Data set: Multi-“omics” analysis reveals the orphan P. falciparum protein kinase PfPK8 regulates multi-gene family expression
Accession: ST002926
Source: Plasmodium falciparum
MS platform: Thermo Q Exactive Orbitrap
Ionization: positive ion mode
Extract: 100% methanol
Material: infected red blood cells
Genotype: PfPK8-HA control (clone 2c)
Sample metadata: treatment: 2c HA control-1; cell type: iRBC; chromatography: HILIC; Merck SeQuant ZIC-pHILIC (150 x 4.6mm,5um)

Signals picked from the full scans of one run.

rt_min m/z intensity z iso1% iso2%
11.53 284.086 1.7e5 - - -
11.53 146.165 1.6e5 - - -
11.53 151.057 1.2e5 - - -
11.54 355.172 9.1e5 1 15 -
11.56 655.345 7.4e5 1 34 -
11.56 227.677 2.7e5 - - -
11.56 249.061 2.3e5 - - -
11.56 416.185 2.0e5 - - -
11.56 354.148 1.5e5 - - -
11.56 339.753 1.5e5 - - -
11.56 361.146 1.4e5 - - -
11.56 146.060 1.3e5 - - -
11.58 243.053 8.2e5 1 13 6
11.58 409.187 7.4e5 1 24 -
11.58 150.071 5.4e5 - - -
11.58 536.212 1.8e5 - - -
11.58 431.170 1.6e5 - - -
11.63 512.262 2.3e5 - - -
11.64 144.081 1.3e5 - - -
11.66 177.086 6.8e5 - - -
11.67 234.077 6.6e5 - - -
11.67 511.761 3.3e5 - - -
11.67 199.069 3.0e5 - - -
11.67 250.051 3.0e5 - - -
11.67 446.224 1.4e5 - - -
11.69 290.160 1.5e5 - - -
11.74 168.087 5.3e5 - - -
11.74 173.042 2.0e5 - - -
11.74 132.965 1.5e5 - - -
11.74 97.065 1.3e5 - - -
11.76 447.714 7.8e5 1 18 -
11.76 289.159 4.5e5 2 35 -
11.76 224.128 3.6e5 - - -
11.76 188.128 3.3e5 - - -
11.76 247.129 2.6e5 - - -
11.76 340.204 2.6e5 - - -
11.76 218.113 2.6e5 - - -
11.76 916.402 2.1e5 1 42 -
11.76 498.231 2.0e5 - - -
11.76 351.250 1.7e5 - - -
11.78 213.123 3.9e5 - - -
11.78 458.704 1.9e5 2 67 -
11.78 366.133 1.6e5 - - -
11.78 329.042 1.3e5 - - -
11.79 537.788 1.3e5 - - -
11.81 894.420 8.7e5 1 46 13
11.84 453.276 1.5e5 - - -
11.86 487.178 6.3e5 1 30 -
11.86 266.075 4.9e5 - - -
11.86 282.049 2.4e5 - - -
11.87 112.050 1.1e6 - - -
11.87 448.215 4.0e5 - - -
11.87 245.186 3.3e5 - - -
11.87 395.178 1.8e5 - - -
11.87 429.193 1.7e5 - - -
11.87 742.301 1.4e5 - - -
11.87 183.102 1.4e5 - - -
11.87 192.123 1.3e5 - - -
11.87 284.160 1.2e5 - - -
11.89 248.124 2.5e5 - - -
11.89 130.966 2.5e5 - - -
11.89 101.071 2.1e5 - - -
11.89 163.075 1.3e5 - - -
11.89 236.181 1.3e5 - - -
11.91 857.378 2.0e5 - - -
11.91 235.173 1.6e5 - - -
11.92 380.113 3.9e5 - - -
11.92 720.320 2.8e5 1 39 -
11.92 339.119 2.2e5 - - -
11.94 207.098 7.0e5 - - -
11.94 340.216 4.9e5 - - -
11.94 340.316 2.2e5 2 43 -
11.94 344.134 1.7e5 - - -
11.96 229.080 2.0e5 - - -
11.96 402.094 1.6e5 - - -
11.96 249.096 1.3e5 - - -
11.98 293.136 1.5e5 - - -
11.98 380.148 1.2e5 - - -
11.99 320.091 1.2e5 - - -
12.01 356.756 1.2e5 - - -
12.03 217.068 3.7e5 - - -
12.03 361.171 2.3e5 - - -
12.03 204.087 2.1e5 - - -
12.03 396.706 1.9e5 - - -
12.03 348.755 1.3e5 - - -
12.03 362.085 1.2e5 - - -
12.08 100.112 2.3e5 - - -
12.08 177.091 1.7e5 - - -
12.08 143.070 1.3e5 - - -
12.08 397.208 1.2e5 - - -
12.11 270.145 3.3e5 - - -
12.11 205.068 3.2e5 - - -
12.11 200.201 3.1e5 - - -
12.11 297.120 2.2e5 - - -
12.11 307.060 1.8e5 - - -
12.11 290.052 1.3e5 - - -
12.13 147.076 6.4e5 - - -
12.13 810.133 4.8e5 1 39 -
12.13 169.058 1.6e5 - - -
12.13 221.176 1.2e5 - - -
12.16 289.049 8.3e5 - - -
12.16 405.570 4.1e5 2 39 -
12.16 300.203 3.3e5 - - -
12.16 172.170 2.8e5 - - -
12.16 246.134 2.4e5 - - -
12.16 245.113 2.3e5 - - -
12.16 156.077 2.0e5 - - -
12.16 100.112 2.0e5 - - -
12.16 174.039 1.7e5 - - -
12.16 347.249 1.7e5 - - -
12.16 318.191 1.5e5 - - -
12.16 226.144 1.5e5 - - -
12.16 186.137 1.4e5 - - -
12.16 416.560 1.3e5 - - -
12.16 138.055 1.3e5 - - -
12.18 506.225 3.7e5 1 32 -
12.18 339.753 1.3e5 - - -
12.18 189.123 1.3e5 - - -
12.25 247.129 1.1e6 - - -
12.25 153.054 3.6e5 - - -
12.25 243.109 2.8e5 - - -
12.26 130.096 5.7e5 - - -
12.26 218.113 2.6e5 - - -
12.26 212.078 2.1e5 - - -
12.26 269.136 1.2e5 - - -
12.26 227.103 1.2e5 - - -
12.28 288.203 1.6e5 - - -
12.30 281.136 6.8e5 1 10 -
12.30 340.216 4.2e5 2 44 -
12.30 274.092 3.0e5 - - -
12.30 152.044 2.7e5 - - -
12.30 212.074 2.5e5 - - -
12.30 402.144 2.0e5 - - -
12.30 526.875 1.4e5 - - -
12.31 167.034 3.5e5 - - -
12.31 644.362 3.3e5 1 30 -
12.31 340.315 2.8e5 - - -
12.31 882.605 2.0e5 1 54 -
12.31 341.174 2.0e5 - - -
12.31 141.091 1.6e5 - - -
12.31 131.084 1.5e5 - - -
12.31 118.091 1.3e5 - - -
12.31 340.192 1.2e5 - - -
12.33 348.774 2.3e5 - - -
12.33 391.182 2.2e5 - - -
12.33 177.087 1.5e5 - - -
12.34 277.731 1.5e5 - - -
12.34 200.113 1.4e5 - - -
12.36 130.096 8.9e5 - - -
12.36 152.069 2.6e5 - - -
12.38 278.123 7.9e5 - - -
12.38 301.151 7.7e5 1 15 -
12.38 130.073 6.3e5 - - -
12.38 130.102 2.2e5 - - -
12.38 230.066 2.0e5 - - -
12.38 260.113 1.5e5 - - -
12.39 251.164 2.8e5 - - -
12.39 276.196 1.9e5 - - -
12.39 143.045 1.3e5 - - -
12.39 376.137 1.3e5 - - -
12.41 462.350 1.3e5 - - -
12.42 130.096 5.4e5 - - -
12.44 118.095 1.2e6 - - -
12.44 428.178 6.4e5 1 22 -
12.44 163.060 3.6e5 - - -
12.44 364.136 3.5e5 - - -
12.44 260.197 2.9e5 - - -
12.46 633.262 3.1e5 1 39 -
12.46 162.050 2.0e5 - - -
12.46 198.089 1.8e5 - - -
12.46 490.252 1.7e5 - - -
12.47 198.149 2.7e5 - - -
12.47 300.130 1.8e5 - - -
12.47 212.079 1.7e5 - - -
12.47 370.172 1.4e5 - - -
12.47 135.113 1.2e5 - - -
12.49 173.092 1.0e6 - - -
12.49 140.068 6.9e5 - - -
12.49 344.091 6.2e5 1 20 -
12.49 244.129 5.8e5 - - -
12.49 235.164 5.4e5 - - -
12.49 144.138 5.2e5 - - -
12.49 340.204 3.3e5 2 36 -
12.49 212.069 2.0e5 - - -
12.49 119.083 1.9e5 - - -
12.49 437.133 1.9e5 - - -
12.49 198.097 1.4e5 - - -
12.51 212.113 1.1e6 - - -
12.51 234.108 5.3e5 - - -
12.51 574.095 2.1e5 - - -
12.51 100.112 1.7e5 - - -
12.51 458.188 1.6e5 - - -
12.51 269.194 1.2e5 - - -
12.52 304.151 1.8e5 - - -
12.52 349.766 1.5e5 - - -
12.52 118.121 1.4e5 - - -
12.52 334.259 1.4e5 - - -
12.52 291.119 1.3e5 - - -
12.52 206.139 1.2e5 - - -
12.54 118.077 5.1e5 - - -
